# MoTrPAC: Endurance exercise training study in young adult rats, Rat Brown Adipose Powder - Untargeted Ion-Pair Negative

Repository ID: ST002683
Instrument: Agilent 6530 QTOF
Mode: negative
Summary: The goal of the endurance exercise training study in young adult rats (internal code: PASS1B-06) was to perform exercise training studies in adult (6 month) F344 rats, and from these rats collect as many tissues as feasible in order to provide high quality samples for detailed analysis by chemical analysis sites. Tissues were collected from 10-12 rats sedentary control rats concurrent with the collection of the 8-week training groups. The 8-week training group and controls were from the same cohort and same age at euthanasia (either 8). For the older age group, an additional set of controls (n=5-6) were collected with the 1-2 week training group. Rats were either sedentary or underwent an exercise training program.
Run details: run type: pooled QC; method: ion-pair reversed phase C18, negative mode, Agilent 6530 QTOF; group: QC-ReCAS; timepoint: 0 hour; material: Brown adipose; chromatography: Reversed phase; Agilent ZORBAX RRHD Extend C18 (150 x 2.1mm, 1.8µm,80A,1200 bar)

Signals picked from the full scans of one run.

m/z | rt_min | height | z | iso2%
614.922 | 0.15 | 2.2e3 | - | -
478.976 | 0.17 | 2.4e3 | - | -
626.877 | 0.17 | 1.9e3 | - | -
658.940 | 0.22 | 1.9e3 | - | -
545.009 | 0.23 | 1.9e3 | - | -
119.036 | 0.27 | 3.6e3 | - | -
316.153 | 0.27 | 2.6e3 | - | -
263.008 | 0.28 | 1.9e3 | - | -
576.944 | 0.33 | 2.4e3 | - | -
235.979 | 0.33 | 2.2e3 | - | -
634.884 | 0.37 | 2.3e3 | - | -
634.937 | 0.37 | 1.9e3 | - | -
632.885 | 0.37 | 1.9e3 | - | -
618.919 | 0.41 | 2.3e3 | - | -
554.881 | 0.45 | 2.2e3 | - | -
574.956 | 0.56 | 2.9e3 | - | -
656.947 | 0.56 | 2.0e3 | - | -
612.904 | 0.60 | 2.2e3 | 1 | -
258.992 | 0.61 | 2.1e3 | - | -
410.938 | 0.63 | 2.7e3 | - | -
219.978 | 0.63 | 2.4e3 | - | -
965.999 | 0.65 | 6.7e3 | - | -
1062.018 | 0.65 | 4.6e3 | - | -
1051.944 | 0.65 | 4.0e3 | - | -
1155.976 | 0.65 | 3.7e3 | - | -
452.916 | 0.68 | 2.9e3 | - | -
530.910 | 0.68 | 1.9e3 | - | -
558.961 | 0.70 | 3.2e3 | - | -
658.936 | 0.70 | 2.1e3 | - | -
656.954 | 0.71 | 2.0e3 | - | -
674.942 | 0.75 | 2.3e3 | - | -
545.008 | 0.75 | 2.2e3 | - | -
616.923 | 0.83 | 2.6e3 | - | -
464.986 | 0.83 | 1.8e3 | - | -
640.948 | 0.85 | 1.9e3 | - | -
99.926 | 0.86 | 2.0e3 | - | -
428.932 | 0.88 | 2.1e3 | - | -
216.854 | 0.91 | 2.9e3 | - | -
622.971 | 0.93 | 2.3e3 | - | -
158.939 | 0.96 | 5.1e3 | - | -
100.934 | 0.96 | 1.9e3 | - | -
612.903 | 0.96 | 1.8e3 | - | -
336.971 | 0.98 | 2.2e3 | - | -
972.976 | 1.01 | 7.8e3 | - | -
890.977 | 1.01 | 7.1e3 | - | -
429.006 | 1.01 | 6.9e3 | - | -
562.977 | 1.01 | 6.7e3 | - | -
792.999 | 1.01 | 6.4e3 | - | -
449.025 | 1.01 | 5.9e3 | - | -
824.956 | 1.01 | 5.9e3 | - | -
875.000 | 1.01 | 5.9e3 | - | -
740.960 | 1.01 | 5.4e3 | - | -
127.000 | 1.01 | 5.2e3 | - | -
660.955 | 1.01 | 4.3e3 | - | -
465.000 | 1.01 | 4.1e3 | - | -
624.956 | 1.03 | 8.5e3 | - | -
1050.942 | 1.03 | 7.9e3 | - | -
1136.972 | 1.03 | 6.5e3 | - | -
1068.961 | 1.03 | 6.0e3 | - | -
904.955 | 1.03 | 6.0e3 | - | -
542.954 | 1.03 | 5.7e3 | - | -
1149.980 | 1.03 | 5.5e3 | - | -
710.006 | 1.03 | 5.5e3 | - | -
1190.486 | 1.03 | 4.1e3 | - | -
1044.025 | 1.05 | 7.9e3 | - | -
307.024 | 1.05 | 6.1e3 | - | -
1108.490 | 1.05 | 4.4e3 | - | -
1115.995 | 1.10 | 8.5e3 | - | -
1180.954 | 1.10 | 8.2e3 | 1 | -
1138.890 | 1.10 | 8.0e3 | - | -
960.909 | 1.10 | 7.9e3 | - | -
943.998 | 1.10 | 7.8e3 | - | -
1173.472 | 1.10 | 7.8e3 | - | -
518.947 | 1.10 | 7.5e3 | - | -
322.994 | 1.10 | 7.5e3 | - | -
817.092 | 1.10 | 7.0e3 | - | -
1093.971 | 1.10 | 6.7e3 | - | -
1075.493 | 1.10 | 6.7e3 | 1 | -
669.061 | 1.10 | 6.5e3 | - | -
1165.483 | 1.10 | 6.5e3 | 2 | -
1083.482 | 1.10 | 6.2e3 | 2 | -
951.989 | 1.10 | 6.2e3 | - | -
1091.463 | 1.10 | 6.1e3 | - | -
985.004 | 1.10 | 5.8e3 | - | -
1016.955 | 1.10 | 5.6e3 | - | -
1198.493 | 1.10 | 5.6e3 | - | -
571.085 | 1.10 | 5.6e3 | - | -
1148.934 | 1.10 | 5.4e3 | - | -
1157.494 | 1.10 | 5.4e3 | - | -
993.493 | 1.10 | 5.1e3 | - | -
1001.479 | 1.10 | 4.9e3 | - | -
997.068 | 1.10 | 4.7e3 | - | -
899.093 | 1.10 | 4.7e3 | - | -
1133.477 | 1.10 | 4.6e3 | - | -
918.970 | 1.10 | 4.1e3 | - | -
1125.477 | 1.10 | 3.9e3 | - | -
767.035 | 1.10 | 3.8e3 | - | -
532.920 | 1.10 | 3.7e3 | - | -
782.934 | 1.10 | 3.0e3 | - | -
653.087 | 1.11 | 8.4e3 | - | -
831.988 | 1.11 | 8.3e3 | - | -
735.089 | 1.11 | 7.1e3 | - | -
751.063 | 1.11 | 7.0e3 | - | -
555.110 | 1.11 | 5.5e3 | - | -
637.113 | 1.11 | 5.2e3 | - | -
391.106 | 1.11 | 5.1e3 | - | -
1013.043 | 1.11 | 4.8e3 | - | -
1018.015 | 1.11 | 4.7e3 | - | -
1067.497 | 1.11 | 4.3e3 | - | -
1026.505 | 1.11 | 4.1e3 | - | -
1079.070 | 1.11 | 3.7e3 | - | -
255.106 | 1.11 | 3.1e3 | - | -
1029.019 | 1.11 | 2.9e3 | - | -
586.981 | 1.11 | 2.7e3 | - | -
145.098 | 1.11 | 2.4e3 | - | -
1149.004 | 1.13 | 7.4e3 | - | -
227.099 | 1.13 | 6.4e3 | - | -
473.108 | 1.13 | 5.8e3 | - | -
1149.507 | 1.13 | 4.6e3 | - | -
587.057 | 1.13 | 4.3e3 | - | -
143.020 | 1.13 | 4.0e3 | - | -
1117.492 | 1.13 | 3.2e3 | - | -
963.020 | 1.15 | 8.3e3 | - | -
619.016 | 1.15 | 7.2e3 | - | -
537.014 | 1.15 | 6.9e3 | - | -
701.018 | 1.15 | 6.8e3 | - | -
595.034 | 1.15 | 6.4e3 | - | -
841.038 | 1.15 | 6.3e3 | - | -
677.037 | 1.15 | 6.0e3 | - | -
520.027 | 1.15 | 4.6e3 | - | -
579.060 | 1.15 | 4.5e3 | - | -
661.061 | 1.15 | 4.5e3 | - | -
415.056 | 1.15 | 4.2e3 | - | -
497.059 | 1.15 | 4.2e3 | - | -
513.033 | 1.15 | 4.1e3 | - | -
422.052 | 1.15 | 3.8e3 | - | -
504.054 | 1.15 | 3.2e3 | - | -
804.945 | 1.16 | 8.6e3 | - | -
724.989 | 1.16 | 8.0e3 | - | -
444.987 | 1.16 | 7.9e3 | - | -
746.282 | 1.16 | 7.8e3 | - | -
545.013 | 1.16 | 7.3e3 | - | -
291.007 | 1.16 | 6.9e3 | - | -
373.009 | 1.16 | 6.8e3 | - | -
726.986 | 1.16 | 6.5e3 | - | -
236.064 | 1.16 | 5.8e3 | - | -
822.966 | 1.16 | 5.6e3 | - | -
640.941 | 1.16 | 5.4e3 | - | -
658.958 | 1.16 | 4.7e3 | - | -
808.988 | 1.16 | 4.6e3 | - | -
984.928 | 1.16 | 4.1e3 | - | -
333.054 | 1.16 | 3.3e3 | - | -
932.973 | 1.16 | 2.9e3 | - | -
528.995 | 1.16 | 2.8e3 | - | -
838.942 | 1.16 | 2.3e3 | - | -
560.987 | 1.18 | 7.7e3 | - | -
154.062 | 1.18 | 4.9e3 | - | -
236.972 | 1.18 | 4.3e3 | - | -
169.048 | 1.18 | 3.6e3 | - | -
61.990 | 1.18 | 3.2e3 | - | -
74.025 | 1.21 | 4.9e3 | - | -
359.119 | 1.21 | 4.4e3 | - | -
345.144 | 1.23 | 5.3e3 | - | -
573.219 | 1.23 | 4.6e3 | - | -
292.059 | 1.23 | 3.8e3 | - | -
549.163 | 1.23 | 3.1e3 | - | -
268.104 | 1.23 | 2.9e3 | - | -
653.120 | 1.25 | 5.4e3 | - | -
150.079 | 1.25 | 4.9e3 | - | -
528.106 | 1.25 | 4.8e3 | - | -
660.158 | 1.25 | 3.2e3 | - | -
365.115 | 1.25 | 3.1e3 | - | -
895.316 | 1.25 | 2.9e3 | - | -
375.154 | 1.25 | 2.2e3 | - | -
765.226 | 1.25 | 2.0e3 | - | -
883.166 | 1.26 | 8.3e3 | - | -
1008.180 | 1.26 | 7.5e3 | - | -
1138.268 | 1.26 | 7.1e3 | - | -
521.033 | 1.26 | 7.0e3 | - | -
1126.122 | 1.26 | 6.5e3 | - | -
721.181 | 1.26 | 6.4e3 | - | -
714.107 | 1.26 | 5.8e3 | - | -
339.064 | 1.26 | 5.3e3 | - | -
971.209 | 1.26 | 4.6e3 | - | -
998.245 | 1.26 | 4.4e3 | - | -
508.125 | 1.26 | 4.3e3 | - | -
778.134 | 1.26 | 3.9e3 | - | -
1096.221 | 1.26 | 3.9e3 | - | -
771.064 | 1.26 | 3.8e3 | - | -
903.150 | 1.26 | 3.8e3 | - | -
846.196 | 1.26 | 3.7e3 | - | -
537.005 | 1.26 | 2.9e3 | - | -
411.985 | 1.26 | 2.5e3 | - | -
127.052 | 1.26 | 2.5e3 | - | -
753.077 | 1.26 | 2.3e3 | - | -
669.088 | 1.26 | 2.0e3 | - | -
1124.262 | 1.26 | 1.9e3 | - | -
866.160 | 1.28 | 7.6e3 | - | -
991.174 | 1.28 | 6.6e3 | - | -
71.015 | 1.28 | 2.4e3 | - | -
113.026 | 1.28 | 2.3e3 | - | -
101.026 | 1.28 | 2.1e3 | - | -
762.207 | 1.30 | 8.6e3 | - | -
304.072 | 1.30 | 6.1e3 | - | -
174.089 | 1.30 | 4.8e3 | - | -
108.014 | 1.30 | 4.5e3 | - | -
761.190 | 1.30 | 3.9e3 | - | -
432.130 | 1.30 | 3.3e3 | - | -
622.185 | 1.30 | 3.2e3 | - | -
364.095 | 1.30 | 2.8e3 | - | -
122.065 | 1.30 | 1.8e3 | - | -
298.115 | 1.31 | 6.7e3 | - | -
427.128 | 1.31 | 6.5e3 | - | -
286.062 | 1.31 | 6.5e3 | 1 | -
380.092 | 1.31 | 5.8e3 | - | -
466.125 | 1.31 | 5.3e3 | - | -
131.083 | 1.31 | 3.5e3 | - | -
527.088 | 1.31 | 2.3e3 | - | -
277.059 | 1.33 | 6.5e3 | - | -
89.025 | 1.33 | 5.6e3 | - | -
157.038 | 1.33 | 4.6e3 | - | -
628.178 | 1.33 | 3.2e3 | - | -
161.047 | 1.33 | 3.0e3 | - | -
397.117 | 1.33 | 2.8e3 | - | -
345.098 | 1.33 | 2.7e3 | - | -
1045.010 | 1.33 | 2.0e3 | - | -
294.121 | 1.35 | 6.7e3 | - | -
283.114 | 1.35 | 4.2e3 | - | -
267.107 | 1.35 | 2.3e3 | - | -
472.178 | 1.35 | 2.1e3 | - | -
411.098 | 1.36 | 5.0e3 | - | -
665.216 | 1.36 | 3.1e3 | - | -
119.036 | 1.36 | 3.0e3 | - | -
341.111 | 1.38 | 8.3e3 | - | -
223.084 | 1.38 | 3.2e3 | - | -
139.987 | 1.38 | 2.7e3 | - | -
280.141 | 1.40 | 5.2e3 | - | -
482.129 | 1.40 | 3.8e3 | - | -
287.010 | 1.40 | 2.9e3 | - | -
401.132 | 1.40 | 2.3e3 | - | -
307.074 | 1.40 | 2.0e3 | - | -
323.079 | 1.41 | 8.1e3 | - | -
464.098 | 1.41 | 7.3e3 | - | -
173.011 | 1.41 | 6.2e3 | - | -
281.033 | 1.41 | 4.8e3 | - | -
168.044 | 1.41 | 4.7e3 | - | -
299.139 | 1.41 | 3.9e3 | - | -
214.182 | 1.41 | 3.8e3 | - | -
112.989 | 1.41 | 3.5e3 | - | -
143.000 | 1.41 | 3.1e3 | - | -
359.158 | 1.41 | 2.4e3 | - | -
103.041 | 1.41 | 2.3e3 | - | -
810.162 | 1.41 | 2.1e3 | - | -
669.143 | 1.41 | 2.1e3 | - | -
274.061 | 1.43 | 7.6e3 | 1 | -
61.989 | 1.43 | 4.7e3 | - | -
627.098 | 1.43 | 4.2e3 | - | -
605.117 | 1.43 | 3.7e3 | - | -
292.034 | 1.43 | 3.6e3 | - | -
355.060 | 1.43 | 3.6e3 | - | -
255.133 | 1.43 | 3.4e3 | - | -
486.080 | 1.43 | 3.1e3 | - | -
383.097 | 1.43 | 3.1e3 | - | -
284.092 | 1.43 | 3.0e3 | - | -
260.150 | 1.43 | 2.9e3 | - | -
99.010 | 1.43 | 2.7e3 | - | -
129.020 | 1.43 | 2.6e3 | - | -
436.058 | 1.43 | 2.2e3 | - | -
367.101 | 1.43 | 2.2e3 | - | -
611.144 | 1.43 | 2.2e3 | - | -
383.060 | 1.43 | 2.0e3 | - | -
806.065 | 1.43 | 1.9e3 | - | -
198.075 | 1.45 | 6.2e3 | - | -
130.945 | 1.45 | 4.1e3 | - | -
331.119 | 1.45 | 4.0e3 | - | -
413.123 | 1.45 | 3.6e3 | - | -
442.075 | 1.45 | 3.1e3 | - | -
412.118 | 1.45 | 2.8e3 | - | -
418.138 | 1.45 | 2.7e3 | - | -
349.092 | 1.45 | 2.6e3 | - | -
431.094 | 1.45 | 2.4e3 | - | -
313.012 | 1.45 | 2.2e3 | - | -
417.134 | 1.45 | 2.0e3 | - | -
336.136 | 1.45 | 1.9e3 | - | -
374.037 | 1.46 | 3.4e3 | - | -
377.043 | 1.46 | 2.6e3 | - | -
495.124 | 1.46 | 2.2e3 | - | -
458.040 | 1.46 | 2.1e3 | - | -
203.093 | 1.46 | 1.8e3 | - | -
337.135 | 1.46 | 1.8e3 | - | -
438.069 | 1.48 | 3.0e3 | - | -
456.040 | 1.48 | 2.7e3 | - | -
395.014 | 1.48 | 2.0e3 | - | -
450.020 | 1.48 | 2.0e3 | - | -
437.065 | 1.50 | 2.5e3 | - | -
459.045 | 1.50 | 2.4e3 | - | -
232.013 | 1.50 | 2.2e3 | - | -
201.049 | 1.50 | 1.9e3 | - | -
356.065 | 1.51 | 4.9e3 | - | -
222.015 | 1.58 | 6.0e3 | - | -
314.028 | 1.58 | 2.9e3 | - | -
459.998 | 1.60 | 3.6e3 | - | -
419.960 | 1.60 | 3.5e3 | - | -
460.999 | 1.60 | 2.4e3 | - | -
395.971 | 1.60 | 2.0e3 | - | -
790.098 | 1.60 | 2.0e3 | - | -
644.981 | 1.60 | 1.9e3 | - | -
320.076 | 1.61 | 5.1e3 | - | -
255.953 | 1.61 | 3.2e3 | - | -
318.984 | 1.61 | 2.4e3 | - | -
768.116 | 1.61 | 2.0e3 | - | -
931.115 | 1.61 | 1.9e3 | - | -
444.031 | 1.63 | 7.9e3 | 1 | -
281.031 | 1.63 | 5.7e3 | - | -
239.939 | 1.63 | 3.6e3 | - | -
379.000 | 1.63 | 3.4e3 | - | -
460.002 | 1.63 | 2.6e3 | - | -
607.031 | 1.63 | 2.5e3 | - | -
786.001 | 1.63 | 2.2e3 | - | -
748.049 | 1.63 | 2.2e3 | - | -
601.016 | 1.63 | 2.1e3 | - | -
889.068 | 1.63 | 1.9e3 | - | -
466.014 | 1.65 | 4.3e3 | - | -
298.001 | 1.65 | 4.2e3 | - | -
422.964 | 1.65 | 3.3e3 | - | -
385.015 | 1.65 | 3.2e3 | - | -
477.972 | 1.65 | 3.2e3 | - | -
623.000 | 1.65 | 3.0e3 | - | -
287.007 | 1.65 | 2.8e3 | - | -
383.097 | 1.65 | 2.3e3 | - | -
726.069 | 1.65 | 2.2e3 | - | -
585.049 | 1.65 | 2.1e3 | - | -
927.019 | 1.65 | 1.8e3 | - | -
770.029 | 1.65 | 1.8e3 | - | -
400.980 | 1.66 | 5.0e3 | - | -
337.956 | 1.66 | 3.7e3 | - | -
495.945 | 1.66 | 2.6e3 | - | -
542.001 | 1.66 | 2.2e3 | 1 | -
764.019 | 1.66 | 2.0e3 | - | -
319.983 | 1.68 | 8.6e3 | - | -
401.986 | 1.68 | 5.9e3 | - | -
501.960 | 1.68 | 2.7e3 | 1 | -
413.943 | 1.68 | 2.2e3 | - | -
498.963 | 1.68 | 2.0e3 | - | -
390.970 | 1.68 | 1.9e3 | - | -
492.942 | 1.68 | 1.9e3 | - | -
326.001 | 1.70 | 4.5e3 | - | -
243.063 | 1.70 | 2.2e3 | - | -
577.947 | 1.71 | 2.1e3 | - | -
193.024 | 1.73 | 2.7e3 | - | -
195.998 | 1.75 | 2.1e3 | - | -
311.047 | 1.76 | 4.0e3 | - | -
565.996 | 1.76 | 2.3e3 | - | -
218.008 | 1.76 | 2.0e3 | - | -
328.108 | 1.78 | 8.5e3 | - | -
477.065 | 1.78 | 4.4e3 | - | -
393.050 | 1.78 | 2.4e3 | - | -
573.018 | 1.78 | 2.1e3 | - | -
406.009 | 1.80 | 5.2e3 | - | -
395.062 | 1.80 | 5.1e3 | - | -
324.006 | 1.80 | 4.6e3 | - | -
233.022 | 1.80 | 4.4e3 | - | -
375.135 | 1.80 | 3.6e3 | - | -
295.041 | 1.80 | 3.5e3 | - | -
208.985 | 1.80 | 3.5e3 | - | -
495.038 | 1.80 | 2.7e3 | 1 | 39
371.026 | 1.80 | 1.9e3 | - | -
119.947 | 1.80 | 1.8e3 | - | -
470.039 | 1.81 | 6.4e3 | - | -
319.077 | 1.81 | 4.9e3 | - | -
552.042 | 1.81 | 4.0e3 | 1 | -
481.992 | 1.81 | 3.9e3 | - | -
563.997 | 1.81 | 3.8e3 | - | -
559.069 | 1.81 | 3.2e3 | - | -
408.005 | 1.81 | 2.6e3 | - | -
263.986 | 1.81 | 2.3e3 | - | -
579.033 | 1.81 | 1.9e3 | - | -
401.080 | 1.81 | 1.8e3 | - | -
79.958 | 1.81 | 1.8e3 | - | -
226.083 | 1.83 | 8.6e3 | 1 | -
146.966 | 1.83 | 8.4e3 | - | -
488.012 | 1.83 | 5.5e3 | 1 | 52
464.019 | 1.83 | 3.8e3 | - | -
312.050 | 1.83 | 3.4e3 | - | -
206.010 | 1.83 | 3.4e3 | - | -
646.000 | 1.83 | 3.4e3 | - | -
570.014 | 1.83 | 3.2e3 | 1 | 71
394.053 | 1.83 | 3.0e3 | - | -
577.040 | 1.83 | 2.4e3 | - | -
476.058 | 1.83 | 2.2e3 | - | -
430.025 | 1.83 | 2.2e3 | - | -
565.989 | 1.83 | 2.1e3 | - | -
523.978 | 1.83 | 2.0e3 | - | -
467.934 | 1.83 | 1.9e3 | - | -
728.001 | 1.83 | 1.8e3 | - | -
564.994 | 1.85 | 2.5e3 | - | -
628.027 | 1.85 | 2.3e3 | - | -
647.994 | 1.85 | 1.9e3 | - | -
143.992 | 1.86 | 6.3e3 | - | -
546.024 | 1.86 | 3.4e3 | - | -
